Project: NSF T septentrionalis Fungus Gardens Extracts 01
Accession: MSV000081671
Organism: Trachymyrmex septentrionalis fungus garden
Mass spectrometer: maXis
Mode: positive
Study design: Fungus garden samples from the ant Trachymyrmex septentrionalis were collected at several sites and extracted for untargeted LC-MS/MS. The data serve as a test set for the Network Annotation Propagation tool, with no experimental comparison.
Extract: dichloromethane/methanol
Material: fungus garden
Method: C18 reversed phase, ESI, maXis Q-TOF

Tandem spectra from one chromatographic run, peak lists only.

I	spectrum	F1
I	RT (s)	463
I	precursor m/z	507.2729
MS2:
189.091, 4 / 202.130, 4
203.068, 6 / 207.123, 4
227.993, 5 / 232.015, 5
271.098, 3 / 271.175, 3
276.145, 4 / 307.160, 4
318.175, 3 / 335.183, 5
349.164, 4 / 354.205, 4
359.179, 13 / 366.972, 4
367.320, 6 / 375.323, 3
403.283, 5 / 405.222, 4
416.354, 4 / 425.995, 4
440.303, 3 / 445.248, 4
447.302, 5 / 481.279, 3
505.330, 7 / 507.274, 100
$$$$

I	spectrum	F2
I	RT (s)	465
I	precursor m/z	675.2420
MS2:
184.071, 20 / 319.100, 19
323.157, 20 / 377.324, 42
379.311, 21 / 413.333, 29
514.140, 17 / 515.222, 38
516.205, 28 / 516.414, 18
521.205, 55 / 522.215, 18
544.227, 17 / 563.521, 19
571.225, 39 / 575.504, 47
576.500, 35 / 578.525, 39
587.227, 100 / 588.244, 85
589.238, 46 / 597.211, 37
615.230, 90 / 616.223, 19
631.247, 26 / 643.224, 64
644.222, 28 / 675.238, 57
$$$$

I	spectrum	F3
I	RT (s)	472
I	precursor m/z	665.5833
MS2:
253.233, 15 / 288.130, 16
313.273, 21 / 333.289, 27
347.298, 17 / 351.302, 90
352.280, 61 / 353.282, 17
365.312, 19 / 366.320, 19
369.312, 100 / 370.313, 23
383.330, 22 / 384.330, 15
385.307, 33 / 386.312, 24
387.322, 21 / 399.356, 22
411.359, 44 / 443.235, 16
564.510, 47 / 565.493, 18
604.293, 18 / 633.270, 27
649.285, 17 / 651.287, 49
663.474, 22 / 665.587, 50
$$$$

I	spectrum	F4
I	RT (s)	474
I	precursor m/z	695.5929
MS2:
279.231, 20 / 282.279, 24
351.102, 24 / 363.304, 35
367.337, 20 / 378.295, 20
385.116, 20 / 396.307, 22
399.324, 48 / 411.324, 22
413.343, 24 / 429.332, 20
469.318, 20 / 523.467, 100
524.468, 31 / 526.474, 20
530.271, 27 / 551.491, 23
559.465, 20 / 569.412, 20
577.535, 28 / 663.459, 33
665.446, 29 / 678.568, 19
679.569, 20 / 693.237, 21
693.437, 27 / 693.497, 31
$$$$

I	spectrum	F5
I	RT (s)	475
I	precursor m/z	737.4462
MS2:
183.118, 4 / 184.069, 7
185.041, 3 / 191.113, 5
191.142, 4 / 201.130, 4
228.196, 4 / 252.240, 4
269.173, 3 / 271.174, 4
293.239, 3 / 309.161, 6
376.315, 5 / 459.221, 15
496.360, 4 / 519.284, 4
527.340, 4 / 537.468, 4
547.229, 3 / 549.484, 4
563.495, 6 / 564.485, 5
577.322, 4 / 629.189, 3
632.813, 4 / 697.478, 4
735.451, 6 / 737.439, 100
$$$$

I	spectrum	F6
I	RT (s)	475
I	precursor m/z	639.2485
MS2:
369.311, 6 / 387.322, 6
488.180, 6 / 517.230, 7
521.219, 6 / 533.212, 10
534.220, 7 / 534.258, 7
535.228, 17 / 536.243, 6
537.246, 7 / 552.241, 14
561.244, 100 / 562.254, 50
563.249, 8 / 571.231, 18
579.221, 10 / 580.231, 21
581.226, 13 / 589.239, 26
590.246, 8 / 593.230, 6
593.274, 8 / 621.268, 68
622.245, 19 / 637.224, 9
637.258, 8 / 637.439, 6
$$$$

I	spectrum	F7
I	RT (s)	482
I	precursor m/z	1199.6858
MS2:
411.366, 5 / 412.361, 5
607.256, 95 / 608.259, 34
609.269, 100 / 610.273, 41
611.273, 4 / 613.413, 9
625.266, 19 / 626.284, 3
$$$$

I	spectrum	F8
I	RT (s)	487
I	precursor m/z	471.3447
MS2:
181.056, 13 / 183.064, 15
188.150, 9 / 195.105, 13
215.147, 12 / 217.122, 12
239.111, 11 / 264.118, 6
266.261, 12 / 275.200, 10
281.224, 14 / 304.224, 14
311.294, 62 / 312.301, 15
328.324, 23 / 329.313, 7
365.094, 11 / 368.351, 100
369.351, 68 / 370.361, 23
387.310, 8 / 391.304, 12
412.376, 12 / 413.346, 9
438.302, 20 / 468.453, 20
469.390, 12 / 471.340, 64
$$$$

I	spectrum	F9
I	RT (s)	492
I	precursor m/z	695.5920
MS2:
174.079, 35 / 184.070, 32
195.105, 25 / 288.159, 21
363.297, 30 / 364.286, 21
368.279, 22 / 372.225, 21
377.314, 40 / 385.313, 28
396.301, 44 / 399.322, 38
400.322, 26 / 411.360, 23
413.339, 31 / 414.340, 42
417.325, 47 / 458.694, 26
523.470, 100 / 523.535, 23
524.466, 27 / 599.505, 30
665.465, 87 / 666.467, 32
693.344, 49 / 693.445, 68
693.599, 32 / 695.583, 57
$$$$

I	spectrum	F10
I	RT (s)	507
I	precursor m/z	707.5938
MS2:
239.239, 15 / 261.222, 20
279.155, 15 / 282.279, 38
313.271, 15 / 375.301, 35
376.301, 22 / 393.310, 27
394.292, 31 / 411.319, 70
411.357, 21 / 412.324, 19
429.330, 66 / 430.340, 18
535.286, 12 / 537.270, 16
537.494, 58 / 538.484, 14
563.504, 100 / 564.506, 50
565.501, 14 / 589.518, 19
617.459, 13 / 689.568, 12
704.429, 18 / 704.551, 14
705.440, 39 / 707.594, 81
$$$$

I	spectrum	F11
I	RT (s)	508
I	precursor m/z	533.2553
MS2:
184.113, 2 / 187.150, 2
191.106, 2 / 198.020, 2
229.162, 2 / 237.218, 2
253.072, 3 / 261.169, 2
271.310, 2 / 275.277, 2
293.154, 2 / 327.167, 2
349.291, 2 / 374.146, 2
389.333, 2 / 406.218, 2
432.264, 2 / 445.219, 2
447.219, 2 / 461.261, 2
474.235, 5 / 475.333, 2
505.269, 4 / 506.250, 2
507.269, 8 / 512.391, 2
531.368, 5 / 533.255, 100
$$$$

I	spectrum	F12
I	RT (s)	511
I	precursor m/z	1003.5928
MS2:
591.261, 17 / 592.262, 7
593.274, 100 / 594.276, 44
595.284, 6
$$$$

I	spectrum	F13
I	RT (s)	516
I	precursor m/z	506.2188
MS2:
173.089, 4 / 177.098, 4
189.170, 4 / 191.144, 100
192.146, 36 / 193.190, 5
213.084, 4 / 219.149, 5
227.112, 10 / 237.127, 5
244.118, 5 / 269.149, 11
271.985, 5 / 285.168, 4
297.216, 5 / 301.056, 4
339.232, 16 / 356.111, 9
357.134, 6 / 391.348, 4
395.335, 6 / 409.049, 5
411.360, 11 / 450.161, 6
451.228, 3 / 503.394, 3
504.330, 4 / 506.218, 23
$$$$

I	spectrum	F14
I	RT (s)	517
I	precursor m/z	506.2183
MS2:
177.094, 6 / 189.129, 4
191.145, 100 / 192.148, 16
201.123, 5 / 218.127, 5
227.107, 6 / 229.120, 5
235.132, 5 / 239.024, 4
250.010, 4 / 255.177, 7
257.089, 4 / 265.196, 5
281.105, 6 / 300.057, 5
316.084, 17 / 339.233, 7
353.318, 4 / 356.111, 9
385.210, 4 / 391.175, 4
407.332, 4 / 411.019, 5
411.364, 23 / 444.264, 4
450.151, 12 / 504.339, 4
$$$$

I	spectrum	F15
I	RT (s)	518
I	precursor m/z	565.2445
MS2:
420.227, 5 / 421.238, 5
449.227, 4 / 452.224, 4
475.249, 5 / 476.213, 3
477.265, 9 / 478.263, 4
488.221, 5 / 492.215, 14
493.260, 10 / 503.244, 46
504.249, 10 / 505.231, 5
507.275, 9 / 508.277, 5
521.253, 38 / 522.256, 7
523.259, 5 / 531.234, 4
532.241, 5 / 533.251, 7
535.269, 46 / 536.273, 18
537.250, 14 / 538.255, 5
563.265, 98 / 565.246, 100
$$$$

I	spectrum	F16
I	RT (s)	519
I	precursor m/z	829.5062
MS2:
335.263, 11 / 425.212, 10
507.408, 12 / 519.292, 46
533.263, 21 / 578.302, 11
591.316, 21 / 647.374, 14
661.368, 12 / 661.400, 12
662.398, 21 / 701.427, 23
702.427, 14 / 703.405, 45
704.413, 21 / 705.405, 10
741.452, 16 / 742.460, 25
743.433, 69 / 744.440, 31
745.445, 10 / 759.471, 10
783.462, 100 / 784.470, 51
785.467, 15 / 811.491, 40
812.504, 28 / 829.505, 61
$$$$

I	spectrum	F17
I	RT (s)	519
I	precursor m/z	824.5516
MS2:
184.076, 31 / 199.153, 12
227.180, 11 / 229.200, 11
241.191, 14 / 259.206, 39
260.208, 12 / 261.220, 25
274.048, 11 / 275.200, 14
276.204, 11 / 331.255, 12
333.249, 37 / 335.261, 100
336.260, 38 / 349.237, 20
463.231, 11 / 519.286, 22
529.386, 19 / 569.416, 19
591.310, 19 / 611.462, 41
703.398, 29 / 743.426, 36
783.468, 28 / 811.491, 18
822.499, 13 / 824.539, 11
$$$$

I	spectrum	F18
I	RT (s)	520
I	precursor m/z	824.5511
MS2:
184.073, 56 / 199.152, 16
235.097, 15 / 242.193, 16
259.204, 42 / 261.222, 31
274.048, 25 / 333.241, 87
334.236, 38 / 335.260, 100
336.271, 24 / 349.252, 17
529.389, 24 / 575.493, 18
591.307, 19 / 593.455, 20
602.793, 14 / 611.472, 31
637.484, 15 / 703.394, 33
731.436, 19 / 743.433, 39
783.471, 50 / 811.485, 34
821.420, 22 / 822.018, 28
822.454, 14 / 822.552, 16
$$$$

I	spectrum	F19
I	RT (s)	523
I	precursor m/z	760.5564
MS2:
184.074, 100 / 185.074, 9
222.203, 10 / 257.224, 17
261.222, 15 / 272.257, 37
273.223, 14 / 274.256, 24
275.234, 37 / 276.242, 10
278.244, 12 / 290.250, 35
291.234, 9 / 292.265, 12
308.258, 38 / 326.269, 12
420.346, 9 / 529.499, 9
530.483, 10 / 546.486, 10
547.498, 15 / 577.520, 9
589.520, 9 / 597.483, 26
598.483, 46 / 599.489, 24
757.489, 11 / 758.492, 10
$$$$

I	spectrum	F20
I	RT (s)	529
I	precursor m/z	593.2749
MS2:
334.197, 2 / 411.361, 2
434.293, 2 / 449.251, 3
461.239, 3 / 462.235, 3
479.246, 3 / 531.238, 4
532.240, 2 / 533.253, 27
534.258, 11 / 559.240, 2
561.248, 2 / 562.253, 2
563.262, 2 / 564.242, 2
565.267, 2 / 591.261, 51
591.395, 2 / 593.275, 100
$$$$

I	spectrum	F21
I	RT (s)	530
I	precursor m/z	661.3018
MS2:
237.218, 8 / 351.299, 9
352.281, 6 / 365.324, 4
369.313, 5 / 383.329, 6
387.322, 4 / 459.216, 22
460.225, 9 / 473.233, 24
474.238, 9 / 487.251, 23
488.255, 9 / 499.244, 6
515.244, 51 / 516.247, 23
519.233, 4 / 547.277, 13
548.276, 5 / 563.378, 5
563.503, 37 / 564.517, 19
575.264, 100 / 576.267, 37
577.265, 12 / 601.284, 17
602.282, 7 / 661.302, 29
$$$$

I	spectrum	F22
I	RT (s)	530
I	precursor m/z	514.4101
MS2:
177.101, 52 / 185.101, 53
186.078, 47 / 194.054, 31
195.065, 45 / 201.165, 42
202.074, 34 / 225.054, 35
242.176, 42 / 259.244, 35
351.257, 30 / 368.228, 38
368.266, 41 / 423.043, 43
423.079, 40 / 426.341, 35
441.411, 38 / 460.371, 32
467.381, 40 / 474.361, 34
474.878, 36 / 478.392, 35
484.418, 31 / 485.258, 32
496.398, 100 / 497.405, 72
512.456, 41 / 514.416, 79
$$$$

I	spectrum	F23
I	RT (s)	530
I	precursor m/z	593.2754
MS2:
286.145, 3 / 309.105, 1
321.211, 2 / 322.162, 3
351.173, 2 / 358.083, 2
380.212, 2 / 460.224, 1
473.236, 2 / 478.239, 4
487.257, 2 / 505.221, 2
531.235, 2 / 532.237, 3
533.257, 31 / 534.265, 7
535.256, 2 / 547.303, 2
564.240, 3 / 565.270, 4
566.294, 2 / 567.312, 2
578.974, 2 / 591.116, 2
591.259, 42 / 591.389, 2
591.434, 2 / 593.275, 100
$$$$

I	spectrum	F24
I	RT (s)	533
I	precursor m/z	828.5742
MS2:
184.075, 100 / 186.080, 7
236.132, 6 / 243.211, 7
271.979, 6 / 276.173, 7
314.261, 7 / 337.100, 7
363.168, 6 / 507.407, 6
510.388, 7 / 549.495, 6
563.512, 10 / 566.345, 6
571.468, 8 / 593.277, 6
600.415, 5 / 614.510, 6
637.297, 6 / 738.831, 6
743.438, 8 / 750.027, 7
768.559, 7 / 811.501, 6
813.635, 6 / 824.558, 6
825.970, 6 / 826.554, 6
$$$$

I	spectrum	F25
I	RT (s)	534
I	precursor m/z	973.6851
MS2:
197.080, 7 / 199.144, 5
246.140, 5 / 327.228, 8
348.102, 5 / 373.117, 6
373.296, 5 / 376.186, 5
393.186, 5 / 399.190, 8
407.194, 5 / 425.205, 10
469.247, 6 / 517.347, 5
519.389, 6 / 543.333, 5
549.487, 100 / 550.488, 38
551.494, 21 / 563.510, 11
564.503, 6 / 575.502, 40
576.501, 17 / 659.621, 5
679.555, 5 / 969.197, 8
969.707, 8 / 971.576, 9
$$$$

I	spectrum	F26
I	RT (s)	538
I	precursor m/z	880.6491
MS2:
233.231, 6 / 245.226, 4
262.252, 88 / 263.255, 30
264.267, 7 / 268.195, 8
269.188, 5 / 272.257, 11
280.260, 13 / 308.297, 4
312.255, 4 / 336.285, 7
378.325, 5 / 441.368, 7
451.317, 100 / 452.318, 30
453.330, 15 / 469.335, 5
504.485, 6 / 506.474, 4
516.480, 20 / 517.479, 29
518.482, 12 / 519.487, 6
534.486, 14 / 535.490, 23
877.509, 6 / 878.716, 4
$$$$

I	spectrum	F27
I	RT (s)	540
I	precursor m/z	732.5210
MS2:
184.074, 8 / 239.241, 7
261.224, 8 / 265.251, 5
277.216, 6 / 282.281, 4
304.261, 8 / 309.294, 4
313.270, 5 / 317.247, 8
335.256, 5 / 352.153, 4
507.409, 4 / 563.506, 8
573.489, 100 / 574.490, 39
575.497, 14 / 577.524, 4
589.519, 23 / 590.510, 7
591.533, 38 / 592.540, 18
593.539, 7
$$$$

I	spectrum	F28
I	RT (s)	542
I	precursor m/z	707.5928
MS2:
174.078, 13 / 233.225, 13
239.240, 11 / 280.272, 13
282.280, 19 / 313.275, 12
359.088, 12 / 365.310, 12
375.299, 44 / 393.312, 33
394.312, 28 / 395.296, 13
402.266, 11 / 411.323, 67
412.320, 24 / 429.333, 37
503.240, 26 / 504.242, 18
563.499, 100 / 564.505, 75
565.515, 50 / 566.528, 15
589.521, 11 / 590.525, 14
637.265, 16 / 652.330, 12
690.562, 13 / 707.592, 66
$$$$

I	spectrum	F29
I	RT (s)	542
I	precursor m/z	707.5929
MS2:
179.150, 10 / 239.238, 11
263.227, 9 / 279.268, 12
282.278, 23 / 375.296, 23
376.275, 10 / 376.307, 17
377.088, 10 / 377.316, 13
378.295, 12 / 394.311, 15
411.321, 44 / 412.316, 16
412.360, 9 / 429.335, 59
434.343, 9 / 443.392, 9
480.259, 11 / 537.494, 11
563.505, 100 / 564.501, 57
565.519, 17 / 589.520, 18
637.267, 19 / 690.556, 9
705.474, 14 / 707.597, 49
$$$$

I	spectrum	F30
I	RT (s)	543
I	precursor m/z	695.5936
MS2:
265.254, 14 / 353.319, 20
354.303, 13 / 363.299, 50
377.318, 22 / 378.308, 17
381.310, 16 / 382.292, 18
395.338, 24 / 399.323, 81
400.321, 49 / 404.033, 20
413.334, 48 / 414.338, 32
417.342, 32 / 418.329, 30
431.350, 18 / 487.329, 13
523.490, 18 / 577.523, 18
677.576, 29 / 678.570, 16
679.582, 13 / 692.564, 14
693.445, 17 / 693.489, 18
693.612, 28 / 695.593, 100
$$$$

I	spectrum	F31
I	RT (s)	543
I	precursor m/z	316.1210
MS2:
195.109, 7 / 197.087, 20
209.033, 6 / 216.045, 9
217.030, 6 / 232.069, 16
233.057, 5 / 236.106, 6
238.180, 4 / 256.264, 6
257.064, 7 / 260.057, 100
260.173, 5 / 261.053, 19
261.991, 3 / 262.058, 20
263.051, 7 / 264.061, 5
273.065, 4 / 300.089, 5
316.118, 81
$$$$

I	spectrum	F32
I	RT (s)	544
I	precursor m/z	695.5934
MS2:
252.261, 17 / 353.313, 17
363.302, 22 / 364.298, 26
368.313, 19 / 375.302, 18
377.315, 21 / 382.302, 17
385.306, 27 / 394.300, 18
395.324, 22 / 396.322, 22
399.320, 100 / 400.322, 32
411.317, 22 / 411.359, 26
413.333, 52 / 417.338, 36
418.334, 26 / 431.350, 45
437.206, 20 / 523.474, 34
577.512, 21 / 677.579, 28
678.574, 24 / 693.450, 58
693.614, 46 / 695.593, 80
$$$$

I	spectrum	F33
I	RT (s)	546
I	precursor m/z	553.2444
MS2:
174.130, 1 / 217.086, 1
221.044, 2 / 306.168, 2
353.414, 1 / 377.188, 2
461.197, 1 / 462.208, 5
463.213, 2 / 464.223, 1
477.229, 1 / 478.188, 1
479.215, 1 / 493.217, 7
494.230, 7 / 495.236, 2
519.233, 1 / 521.224, 7
522.228, 12 / 523.228, 3
524.211, 4 / 525.248, 5
526.252, 4 / 538.225, 3
551.260, 3 / 551.349, 2
551.638, 2 / 553.243, 100
$$$$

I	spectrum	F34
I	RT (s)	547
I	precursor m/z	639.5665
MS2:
237.223, 8 / 333.292, 15
347.306, 9 / 351.300, 41
352.290, 15 / 365.315, 25
366.300, 14 / 369.310, 48
370.309, 9 / 383.326, 13
384.326, 9 / 385.340, 14
386.345, 7 / 387.329, 9
401.341, 7 / 503.246, 15
535.269, 14 / 545.254, 100
546.257, 38 / 547.253, 10
563.265, 10 / 564.266, 11
573.246, 29 / 574.250, 22
605.275, 72 / 606.275, 24
637.304, 57 / 639.564, 12
$$$$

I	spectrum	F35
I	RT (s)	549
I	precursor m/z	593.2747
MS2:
177.089, 2 / 268.105, 2
279.119, 2 / 282.072, 2
304.180, 2 / 309.205, 2
418.399, 2 / 447.217, 3
459.227, 2 / 474.229, 2
507.265, 2 / 519.219, 2
520.266, 2 / 533.252, 35
533.373, 2 / 534.191, 2
534.258, 9 / 535.278, 2
548.307, 2 / 551.763, 2
553.234, 2 / 561.259, 3
564.243, 2 / 565.275, 2
591.322, 2 / 591.391, 7
591.462, 2 / 593.274, 100
$$$$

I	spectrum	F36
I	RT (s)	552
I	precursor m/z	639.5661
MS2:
234.150, 27 / 235.129, 19
250.152, 18 / 278.141, 23
280.153, 32 / 281.136, 19
298.166, 21 / 333.303, 22
335.193, 24 / 351.297, 42
352.288, 26 / 365.317, 20
367.312, 18 / 369.311, 20
371.323, 19 / 384.330, 25
387.320, 24 / 477.321, 39
478.321, 25 / 535.267, 21
545.247, 58 / 546.248, 22
563.269, 24 / 579.255, 19
609.263, 25 / 622.269, 22
623.285, 24 / 637.304, 100
$$$$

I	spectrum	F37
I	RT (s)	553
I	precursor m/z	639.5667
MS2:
216.138, 11 / 217.123, 9
234.150, 32 / 235.147, 18
262.144, 21 / 278.138, 12
280.153, 100 / 281.152, 24
298.168, 80 / 299.170, 19
333.290, 21 / 351.301, 28
352.288, 26 / 353.285, 10
365.313, 29 / 366.299, 14
369.315, 50 / 385.342, 13
387.319, 24 / 401.327, 12
410.290, 10 / 477.324, 36
545.246, 22 / 605.271, 30
609.264, 9 / 623.282, 17
637.302, 48 / 639.568, 13
$$$$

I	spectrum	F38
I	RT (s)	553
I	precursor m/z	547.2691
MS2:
168.056, 2 / 177.130, 2
185.078, 2 / 189.139, 2
196.054, 2 / 249.181, 2
257.247, 2 / 261.157, 2
263.029, 2 / 347.190, 2
384.078, 2 / 402.189, 2
445.203, 2 / 447.224, 2
474.240, 2 / 475.251, 2
491.235, 2 / 506.240, 2
514.314, 2 / 518.267, 2
519.269, 4 / 519.309, 2
520.256, 3 / 520.289, 4
521.287, 8 / 522.300, 2
544.404, 2 / 547.271, 100
$$$$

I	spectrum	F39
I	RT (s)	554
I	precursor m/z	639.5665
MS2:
189.124, 22 / 190.164, 13
216.137, 15 / 217.140, 12
234.148, 47 / 244.135, 25
245.144, 12 / 251.138, 11
253.144, 19 / 262.143, 29
278.138, 15 / 280.152, 98
281.155, 35 / 298.166, 100
299.176, 14 / 351.296, 37
352.296, 26 / 365.317, 17
369.314, 44 / 383.328, 29
385.345, 23 / 387.323, 16
410.292, 16 / 477.320, 24
545.253, 14 / 552.266, 12
637.309, 17 / 639.570, 16
$$$$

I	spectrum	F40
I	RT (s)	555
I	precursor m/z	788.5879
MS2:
184.073, 100 / 231.205, 9
257.226, 28 / 261.221, 17
273.221, 32 / 274.226, 21
274.257, 20 / 275.234, 27
275.261, 13 / 278.249, 13
282.274, 14 / 290.248, 30
291.253, 20 / 300.290, 38
308.261, 50 / 318.248, 10
364.319, 12 / 396.344, 15
402.343, 10 / 420.354, 16
464.365, 12 / 560.512, 12
574.517, 24 / 575.516, 12
590.507, 14 / 609.544, 18
785.579, 9 / 786.634, 9
$$$$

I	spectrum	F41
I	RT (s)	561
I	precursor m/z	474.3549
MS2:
170.101, 10 / 217.163, 18
230.148, 12 / 239.142, 17
245.226, 10 / 247.226, 12
249.069, 23 / 250.125, 17
257.117, 13 / 257.223, 12
273.260, 11 / 275.267, 14
305.130, 55 / 306.130, 22
313.283, 10 / 325.283, 22
361.193, 100 / 362.229, 54
363.236, 23 / 364.207, 11
367.341, 17 / 379.152, 9
417.338, 32 / 422.249, 11
430.363, 11 / 437.376, 9
455.391, 14 / 474.350, 92
$$$$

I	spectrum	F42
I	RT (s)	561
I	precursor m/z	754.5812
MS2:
184.073, 43 / 245.144, 17
245.229, 61 / 255.209, 25
257.228, 40 / 263.253, 21
274.250, 100 / 275.239, 100
290.246, 21 / 292.261, 66
342.294, 23 / 364.344, 21
365.140, 17 / 411.368, 19
413.271, 24 / 479.304, 16
556.505, 42 / 557.528, 33
563.498, 23 / 574.517, 24
575.524, 17 / 603.530, 16
613.517, 58 / 617.549, 70
711.494, 19 / 751.459, 34
751.512, 34 / 752.466, 39
$$$$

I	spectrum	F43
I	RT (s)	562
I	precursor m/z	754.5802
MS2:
184.075, 34 / 195.008, 36
233.223, 25 / 257.232, 47
274.256, 100 / 275.236, 31
291.250, 21 / 292.269, 28
293.102, 23 / 300.291, 21
413.264, 49 / 413.326, 21
414.273, 22 / 563.512, 24
574.522, 28 / 575.260, 29
575.512, 33 / 583.444, 22
591.529, 38 / 595.281, 26
603.545, 45 / 613.519, 38
614.523, 28 / 617.555, 73
649.303, 29 / 751.464, 41
752.455, 72 / 752.564, 21
$$$$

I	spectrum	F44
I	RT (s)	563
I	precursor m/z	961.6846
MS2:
258.166, 4 / 301.217, 12
399.187, 14 / 400.193, 6
535.469, 8 / 536.475, 6
563.501, 100 / 564.506, 39
565.513, 5 / 959.564, 4
$$$$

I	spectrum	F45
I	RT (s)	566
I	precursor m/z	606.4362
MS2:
184.069, 11 / 190.125, 7
217.122, 21 / 235.136, 28
258.149, 44 / 276.159, 75
277.162, 14 / 322.167, 38
323.163, 25 / 336.179, 31
364.172, 14 / 365.186, 18
406.301, 7 / 434.287, 47
460.227, 8 / 487.245, 8
494.314, 18 / 521.251, 8
531.234, 15 / 547.273, 100
548.270, 58 / 549.287, 13
578.250, 7 / 579.301, 11
580.294, 9 / 588.463, 8
603.434, 10 / 606.438, 21
$$$$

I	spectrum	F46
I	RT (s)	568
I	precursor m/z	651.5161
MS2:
172.111, 1 / 177.061, 2
228.143, 1 / 247.131, 2
272.243, 2 / 280.167, 2
319.309, 1 / 328.166, 2
335.254, 9 / 339.252, 10
351.300, 2 / 369.309, 5
380.204, 3 / 387.325, 2
392.271, 2 / 450.267, 2
538.339, 4 / 539.331, 2
548.399, 1 / 588.407, 2
600.373, 1 / 615.511, 1
621.275, 1 / 647.416, 1
648.421, 4 / 649.430, 3
649.459, 3 / 651.517, 100
$$$$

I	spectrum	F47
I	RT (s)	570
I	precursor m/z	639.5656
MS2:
205.133, 24 / 223.144, 51
251.139, 52 / 269.153, 32
311.163, 44 / 329.169, 21
335.193, 15 / 336.266, 15
351.301, 52 / 352.305, 18
353.204, 31 / 363.266, 28
366.309, 20 / 369.314, 43
381.275, 100 / 382.269, 17
383.322, 27 / 387.325, 14
423.283, 34 / 424.284, 16
441.294, 31 / 465.335, 38
466.338, 22 / 553.421, 36
554.422, 19 / 577.459, 21
637.475, 27 / 639.563, 16
$$$$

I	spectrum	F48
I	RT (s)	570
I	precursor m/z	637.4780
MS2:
223.145, 81 / 224.146, 22
251.139, 55 / 269.149, 61
270.157, 20 / 311.159, 54
335.199, 35 / 347.302, 20
351.298, 49 / 352.290, 25
353.206, 78 / 363.264, 34
365.315, 19 / 369.312, 38
381.274, 97 / 382.280, 24
383.327, 29 / 395.292, 29
423.286, 100 / 441.300, 38
465.331, 62 / 466.333, 19
493.394, 20 / 525.354, 22
553.418, 75 / 554.431, 17
577.452, 38 / 637.485, 50
$$$$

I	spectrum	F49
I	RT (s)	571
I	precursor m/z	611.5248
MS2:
185.076, 16 / 211.169, 15
220.091, 30 / 238.108, 36
245.223, 57 / 261.220, 20
266.115, 27 / 272.140, 17
275.174, 17 / 285.239, 16
293.106, 15 / 295.103, 16
297.174, 15 / 311.288, 16
313.211, 15 / 335.169, 18
548.281, 21 / 549.276, 36
559.239, 21 / 584.214, 15
593.261, 28 / 594.253, 20
607.288, 15 / 608.287, 78
608.501, 19 / 609.317, 73
609.429, 100 / 611.517, 30
$$$$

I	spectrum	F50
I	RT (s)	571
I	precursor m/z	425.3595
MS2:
175.112, 4 / 179.106, 2
189.127, 3 / 191.107, 3
192.063, 3 / 201.168, 4
209.133, 3 / 213.165, 5
215.039, 2 / 215.139, 2
229.167, 3 / 234.235, 2
247.177, 3 / 267.209, 3
271.207, 4 / 271.240, 3
295.241, 3 / 303.264, 8
315.304, 3 / 345.280, 3
371.291, 3 / 382.321, 3
393.349, 6 / 409.343, 2
411.363, 10 / 423.321, 7
423.467, 8 / 425.360, 100
$$$$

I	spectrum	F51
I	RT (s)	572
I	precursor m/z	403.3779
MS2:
188.026, 14 / 273.261, 12
273.978, 7 / 302.287, 12
311.118, 8 / 358.165, 10
358.301, 9 / 360.316, 10
369.208, 13 / 369.310, 8
401.263, 23 / 401.301, 27
401.338, 100
$$$$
